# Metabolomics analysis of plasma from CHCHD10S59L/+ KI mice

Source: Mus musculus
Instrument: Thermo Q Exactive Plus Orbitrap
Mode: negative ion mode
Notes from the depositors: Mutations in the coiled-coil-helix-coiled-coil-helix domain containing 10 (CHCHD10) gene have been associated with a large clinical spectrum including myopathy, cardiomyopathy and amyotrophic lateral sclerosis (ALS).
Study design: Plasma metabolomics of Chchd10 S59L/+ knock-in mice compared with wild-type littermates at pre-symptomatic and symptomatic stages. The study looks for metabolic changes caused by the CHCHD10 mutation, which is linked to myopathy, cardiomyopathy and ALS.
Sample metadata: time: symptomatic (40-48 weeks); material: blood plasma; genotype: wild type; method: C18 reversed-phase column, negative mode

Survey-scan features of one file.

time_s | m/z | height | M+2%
864 | 187.941 | 3.3e5 | -
864 | 401.310 | 2.4e5 | -
865 | 850.656 | 1.8e5 | -
865 | 773.329 | 3.3e5 | -
865 | 655.312 | 2.7e5 | -
865 | 368.318 | 3.2e5 | -
865 | 622.374 | 2.7e5 | -
865 | 367.286 | 2.3e5 | -
865 | 559.337 | 2.3e5 | -
865 | 380.318 | 2.1e5 | -
866 | 442.167 | 3.8e5 | -
866 | 403.164 | 3.8e5 | 37
866 | 850.547 | 2.5e5 | -
866 | 400.156 | 2.1e5 | -
866 | 641.296 | 2.1e5 | -
867 | 460.200 | 2.2e5 | -
867 | 533.456 | 6.2e5 | 8
867 | 601.444 | 3.6e5 | -
867 | 511.474 | 1.9e5 | -
867 | 669.431 | 3.7e5 | -
867 | 353.164 | 3.0e5 | -
867 | 306.252 | 2.8e5 | -
867 | 595.426 | 2.8e5 | -
867 | 594.398 | 2.5e5 | -
867 | 737.419 | 2.5e5 | -
867 | 369.214 | 1.9e5 | -
867 | 527.183 | 6.4e5 | -
867 | 610.392 | 3.7e5 | -
867 | 118.926 | 3.4e5 | -
867 | 663.414 | 3.1e5 | -
867 | 373.237 | 2.4e5 | -
867 | 663.159 | 2.2e5 | -
867 | 731.402 | 2.1e5 | -
867 | 613.399 | 1.7e5 | -
868 | 453.179 | 9.2e5 | 4
868 | 521.166 | 6.0e5 | -
868 | 589.154 | 4.1e5 | -
868 | 595.171 | 3.8e5 | -
868 | 184.915 | 3.1e5 | -
868 | 301.239 | 2.5e5 | -
868 | 657.141 | 2.4e5 | -
868 | 341.270 | 2.0e5 | -
868 | 281.143 | 2.4e5 | -
869 | 399.255 | 7.4e5 | -
869 | 694.431 | 1.7e5 | -
869 | 739.444 | 6.3e5 | 17
869 | 384.162 | 4.0e5 | -
869 | 400.156 | 2.6e5 | -
869 | 535.412 | 2.2e5 | -
869 | 447.333 | 3.8e5 | -
869 | 397.237 | 2.2e5 | -
869 | 115.907 | 2.1e5 | -
870 | 402.302 | 2.3e5 | -
870 | 443.242 | 1.9e5 | -
871 | 732.447 | 1.8e5 | -
871 | 678.436 | 2.9e5 | -
871 | 479.375 | 2.0e5 | -
872 | 242.176 | 5.8e5 | -
872 | 100.932 | 2.3e5 | -
872 | 118.926 | 4.4e5 | -
872 | 134.894 | 1.7e5 | -
873 | 337.239 | 2.7e5 | -
873 | 145.923 | 2.4e5 | -
873 | 396.892 | 2.1e5 | -
873 | 61.987 | 1.8e5 | -
873 | 698.321 | 2.7e5 | -
873 | 419.242 | 2.3e5 | -
873 | 173.925 | 3.9e5 | -
873 | 394.333 | 2.2e5 | -
873 | 830.593 | 2.0e5 | -
874 | 498.931 | 8.5e5 | -
874 | 772.326 | 7.0e5 | -
874 | 114.933 | 6.8e5 | -
874 | 595.382 | 3.9e5 | -
874 | 588.899 | 3.5e5 | -
874 | 766.309 | 2.5e5 | -
874 | 704.452 | 2.2e5 | -
874 | 440.889 | 2.1e5 | -
874 | 508.877 | 2.0e5 | -
874 | 848.531 | 1.9e5 | -
874 | 582.882 | 4.0e5 | -
874 | 650.870 | 2.6e5 | -
874 | 372.902 | 2.5e5 | -
874 | 832.609 | 2.4e5 | -
874 | 445.275 | 1.9e5 | -
874 | 697.275 | 1.8e5 | -
874 | 718.857 | 1.7e5 | -
875 | 594.379 | 1.1e6 | -
875 | 362.941 | 2.8e5 | -
875 | 710.463 | 2.5e5 | -
875 | 662.366 | 2.1e5 | -
875 | 802.562 | 2.0e5 | -
875 | 453.271 | 3.5e5 | -
875 | 718.431 | 2.1e5 | -
875 | 186.113 | 1.7e5 | -
875 | 724.442 | 3.1e5 | -
876 | 740.473 | 2.3e5 | -
877 | 327.255 | 6.3e5 | -
877 | 585.487 | 4.9e5 | -
877 | 563.505 | 4.9e5 | -
877 | 653.475 | 5.9e5 | -
877 | 647.458 | 4.6e5 | -
877 | 479.195 | 1.1e6 | 5
877 | 553.199 | 9.6e5 | -
877 | 547.182 | 6.7e5 | -
877 | 615.170 | 5.3e5 | -
877 | 102.956 | 4.5e5 | -
877 | 379.180 | 3.6e5 | -
877 | 715.446 | 3.4e5 | -
877 | 662.424 | 3.1e5 | -
877 | 646.428 | 2.8e5 | 17
877 | 621.186 | 5.3e5 | -
877 | 721.463 | 4.1e5 | -
877 | 689.175 | 3.2e5 | -
877 | 783.433 | 2.7e5 | -
877 | 789.450 | 2.6e5 | -
877 | 395.230 | 2.2e5 | -
877 | 463.217 | 2.0e5 | -
878 | 426.172 | 3.4e5 | -
878 | 410.177 | 3.3e5 | -
878 | 654.478 | 2.4e5 | -
878 | 355.265 | 8.0e5 | -
878 | 114.989 | 2.0e5 | -
878 | 429.180 | 4.4e5 | 45
878 | 683.157 | 2.6e5 | -
878 | 468.183 | 3.9e5 | -
878 | 751.145 | 1.9e5 | -
879 | 692.452 | 1.0e6 | -
879 | 403.307 | 1.7e5 | -
879 | 599.374 | 3.3e5 | -
879 | 513.428 | 2.4e5 | -
880 | 428.317 | 1.7e5 | -
880 | 693.455 | 4.3e5 | -
880 | 718.431 | 1.7e5 | -
880 | 772.326 | 3.2e5 | -
880 | 705.341 | 2.3e5 | -
880 | 760.440 | 2.1e5 | -
881 | 362.171 | 1.9e5 | -
882 | 115.907 | 2.1e5 | -
883 | 100.932 | 2.2e5 | -
883 | 361.167 | 1.0e6 | -
883 | 755.492 | 2.6e5 | -
883 | 97.930 | 2.3e5 | -
883 | 497.142 | 1.7e5 | -
884 | 754.489 | 7.1e5 | -
884 | 117.924 | 5.1e5 | -
884 | 295.175 | 4.9e5 | -
884 | 722.462 | 3.0e5 | -
885 | 114.933 | 6.6e5 | -
885 | 429.155 | 3.3e5 | -
885 | 341.180 | 1.8e5 | -
885 | 114.989 | 1.7e5 | -
886 | 583.382 | 1.9e5 | -
886 | 832.537 | 2.7e5 | -
886 | 295.185 | 2.1e5 | -
887 | 582.378 | 5.5e5 | -
887 | 100.925 | 4.6e5 | -
887 | 395.242 | 2.0e5 | -
887 | 732.447 | 2.0e5 | -
888 | 313.239 | 9.7e5 | -
888 | 459.328 | 1.7e5 | -
888 | 117.924 | 4.5e5 | -
888 | 505.333 | 1.8e5 | -
889 | 834.552 | 4.8e5 | 23
890 | 307.265 | 5.9e5 | -
890 | 467.287 | 2.3e5 | -
891 | 114.989 | 1.9e5 | -
891 | 407.317 | 4.1e5 | -
891 | 433.334 | 2.6e5 | -
891 | 100.932 | 2.4e5 | -
892 | 100.925 | 4.9e5 | -
892 | 114.989 | 1.7e5 | -
894 | 804.577 | 2.5e5 | -
894 | 357.281 | 2.9e5 | -
894 | 850.546 | 2.0e5 | -
894 | 832.608 | 3.1e5 | -
894 | 97.930 | 2.2e5 | -
896 | 353.270 | 9.4e5 | -
896 | 830.521 | 2.3e5 | -
896 | 858.552 | 2.0e5 | -
896 | 356.326 | 3.5e5 | -
897 | 117.924 | 5.0e5 | -
897 | 339.254 | 2.9e5 | -
897 | 423.310 | 2.3e5 | -
897 | 465.305 | 2.8e5 | -
897 | 830.593 | 2.6e5 | -
897 | 459.328 | 5.2e5 | -
897 | 145.923 | 3.1e5 | -
897 | 328.904 | 2.3e5 | -
897 | 724.874 | 2.2e5 | -
898 | 802.562 | 2.8e5 | -
898 | 114.989 | 1.9e5 | -
899 | 100.925 | 4.5e5 | -
900 | 146.960 | 4.9e5 | -
900 | 597.305 | 3.3e5 | -
901 | 173.925 | 4.8e5 | -
901 | 712.840 | 1.7e5 | -
901 | 718.857 | 3.2e5 | -
901 | 856.536 | 2.2e5 | -
901 | 786.845 | 2.0e5 | -
903 | 342.873 | 1.7e5 | -
903 | 449.295 | 2.0e5 | -
904 | 419.240 | 8.2e5 | -
904 | 623.203 | 3.4e5 | -
904 | 691.190 | 3.0e5 | -
904 | 413.223 | 6.0e5 | -
904 | 555.215 | 5.2e5 | -
904 | 549.198 | 4.2e5 | -
904 | 428.188 | 4.0e5 | -
904 | 412.193 | 3.3e5 | -
904 | 381.196 | 2.7e5 | -
904 | 666.455 | 2.2e5 | -
904 | 583.110 | 1.8e5 | -
904 | 329.270 | 1.7e5 | -
904 | 487.227 | 6.2e5 | 7
904 | 481.210 | 5.5e5 | -
904 | 617.185 | 4.0e5 | -
904 | 89.023 | 7.0e5 | -
904 | 431.195 | 3.9e5 | 44
904 | 685.173 | 2.5e5 | -
905 | 470.198 | 4.5e5 | -
905 | 753.161 | 2.2e5 | -
905 | 114.989 | 2.0e5 | -
906 | 667.063 | 9.8e5 | -
906 | 515.122 | 3.6e5 | -
906 | 836.559 | 3.5e5 | -
906 | 721.290 | 1.8e5 | -
907 | 375.294 | 5.6e5 | -
908 | 359.190 | 3.1e5 | -
908 | 636.351 | 2.7e5 | -
909 | 596.394 | 2.4e5 | -
909 | 832.607 | 2.1e5 | -
909 | 115.907 | 2.6e5 | -
910 | 309.280 | 6.8e5 | -
910 | 449.151 | 5.7e5 | -
911 | 409.206 | 5.3e5 | -
911 | 114.989 | 2.1e5 | -
911 | 134.894 | 2.0e5 | -
911 | 100.932 | 6.2e5 | -
911 | 146.923 | 2.0e5 | -
912 | 100.925 | 4.3e5 | -
912 | 580.340 | 3.8e5 | -
913 | 860.567 | 5.7e5 | -
913 | 724.456 | 3.1e5 | -
914 | 409.312 | 3.9e5 | -
915 | 862.582 | 2.6e5 | -
915 | 114.989 | 1.7e5 | -
917 | 131.034 | 3.8e5 | -
918 | 459.328 | 2.2e5 | -
918 | 832.606 | 2.5e5 | -
918 | 97.930 | 2.1e5 | -
918 | 114.989 | 1.8e5 | -
919 | 115.932 | 3.0e5 | -
919 | 112.997 | 1.7e5 | -
920 | 479.302 | 1.8e5 | -
920 | 858.552 | 8.5e5 | -
920 | 114.933 | 4.9e5 | -
920 | 393.172 | 3.6e5 | -
921 | 355.286 | 6.5e5 | -
921 | 114.933 | 4.8e5 | -
921 | 859.555 | 4.6e5 | -
921 | 498.290 | 4.8e5 | -
921 | 237.117 | 4.6e5 | -
922 | 505.333 | 9.5e5 | -
922 | 326.188 | 7.8e5 | -
922 | 591.279 | 2.8e5 | -
923 | 668.065 | 2.9e5 | -
923 | 830.593 | 2.8e5 | -
923 | 327.181 | 1.9e5 | -
923 | 114.989 | 1.8e5 | -
923 | 341.270 | 4.1e5 | -
924 | 100.925 | 4.8e5 | -
925 | 383.354 | 5.8e5 | -
925 | 114.989 | 2.1e5 | -
927 | 89.023 | 6.2e5 | -
927 | 97.930 | 1.9e5 | -
928 | 92.928 | 2.0e5 | -
928 | 146.960 | 5.0e5 | -
928 | 115.933 | 2.2e5 | -
928 | 114.989 | 1.7e5 | -
929 | 115.906 | 2.1e5 | -
929 | 114.933 | 4.7e5 | -
929 | 820.564 | 2.9e5 | -
930 | 114.989 | 1.7e5 | -
930 | 293.213 | 1.7e5 | -
931 | 114.989 | 1.7e5 | -
932 | 159.946 | 2.1e5 | -
933 | 863.587 | 6.8e5 | -
933 | 844.573 | 4.3e5 | -
934 | 417.341 | 4.5e5 | -
934 | 114.989 | 1.8e5 | -
935 | 114.933 | 4.1e5 | -
936 | 311.296 | 1.7e5 | -
936 | 115.907 | 2.5e5 | -
936 | 112.972 | 1.7e5 | -
937 | 114.989 | 1.7e5 | -
938 | 146.923 | 2.0e5 | -
939 | 472.232 | 1.7e5 | -
940 | 89.023 | 6.4e5 | -
940 | 114.989 | 2.3e5 | -
941 | 100.932 | 4.1e5 | -
941 | 817.545 | 8.8e5 | -
943 | 603.374 | 2.1e5 | -
943 | 146.960 | 4.4e5 | -
944 | 621.438 | 6.4e5 | -
944 | 385.315 | 1.1e6 | 4
944 | 114.933 | 4.5e5 | -
944 | 114.989 | 1.9e5 | -
947 | 114.933 | 4.2e5 | -
947 | 114.989 | 1.9e5 | -
948 | 842.557 | 4.7e5 | -
948 | 269.213 | 2.6e5 | -
949 | 803.565 | 1.9e5 | -
949 | 499.294 | 1.9e5 | -
949 | 362.238 | 2.7e5 | -
951 | 846.588 | 9.1e5 | -
952 | 847.592 | 4.6e5 | -
952 | 100.925 | 5.2e5 | -
954 | 187.097 | 2.0e5 | -
954 | 498.290 | 5.6e5 | -
955 | 802.562 | 3.6e5 | -
955 | 804.577 | 2.3e5 | -
956 | 465.305 | 5.1e5 | -
956 | 114.933 | 4.0e5 | -
956 | 265.158 | 2.4e5 | -
956 | 146.960 | 5.2e5 | -
956 | 159.946 | 2.4e5 | -
957 | 100.925 | 4.4e5 | -
957 | 114.989 | 1.9e5 | -
957 | 744.564 | 4.5e5 | -
958 | 115.907 | 1.9e5 | -
959 | 114.989 | 1.8e5 | -
959 | 114.933 | 3.9e5 | -
960 | 819.561 | 2.9e5 | -
962 | 338.210 | 4.2e5 | -
962 | 536.389 | 7.1e5 | -
963 | 745.552 | 6.1e5 | -
963 | 405.193 | 2.9e5 | -
964 | 115.907 | 2.4e5 | -
966 | 146.923 | 2.1e5 | -
966 | 100.932 | 5.2e5 | -
967 | 114.933 | 3.5e5 | -
967 | 844.573 | 8.6e5 | -
969 | 733.552 | 1.8e5 | -
971 | 114.933 | 3.3e5 | -
971 | 92.928 | 2.0e5 | -
973 | 146.923 | 1.7e5 | -
974 | 173.925 | 5.9e5 | -
974 | 90.932 | 4.5e5 | -
974 | 114.933 | 4.1e5 | -
976 | 114.933 | 3.3e5 | -
977 | 232.931 | 2.1e5 | -
977 | 553.496 | 1.7e5 | -
977 | 639.442 | 1.7e5 | -
977 | 511.328 | 2.0e5 | -
979 | 747.567 | 8.2e5 | 15
979 | 217.952 | 7.9e5 | -
979 | 92.928 | 2.0e5 | -
979 | 376.928 | 4.4e5 | -
979 | 90.932 | 4.3e5 | -
981 | 114.933 | 5.3e5 | -
982 | 535.386 | 5.9e5 | -
982 | 224.129 | 4.1e5 | -
982 | 582.511 | 3.5e5 | -
982 | 355.159 | 2.7e5 | -
982 | 514.276 | 1.1e6 | -
982 | 114.933 | 6.0e5 | -
982 | 256.156 | 4.8e5 | -
982 | 133.923 | 4.0e5 | -
982 | 281.143 | 3.7e5 | -
982 | 145.923 | 3.5e5 | -
982 | 110.975 | 2.7e5 | -
982 | 265.148 | 2.6e5 | -
982 | 101.923 | 2.6e5 | -
982 | 221.947 | 6.5e5 | -
982 | 89.023 | 6.2e5 | -
982 | 293.180 | 3.4e5 | -
982 | 309.175 | 2.1e5 | -
982 | 171.946 | 2.0e5 | -
982 | 383.190 | 1.9e5 | -
983 | 61.987 | 2.8e5 | -
983 | 134.894 | 2.2e5 | -
983 | 551.404 | 3.3e5 | -
983 | 532.276 | 2.9e5 | -
985 | 146.960 | 5.1e5 | -
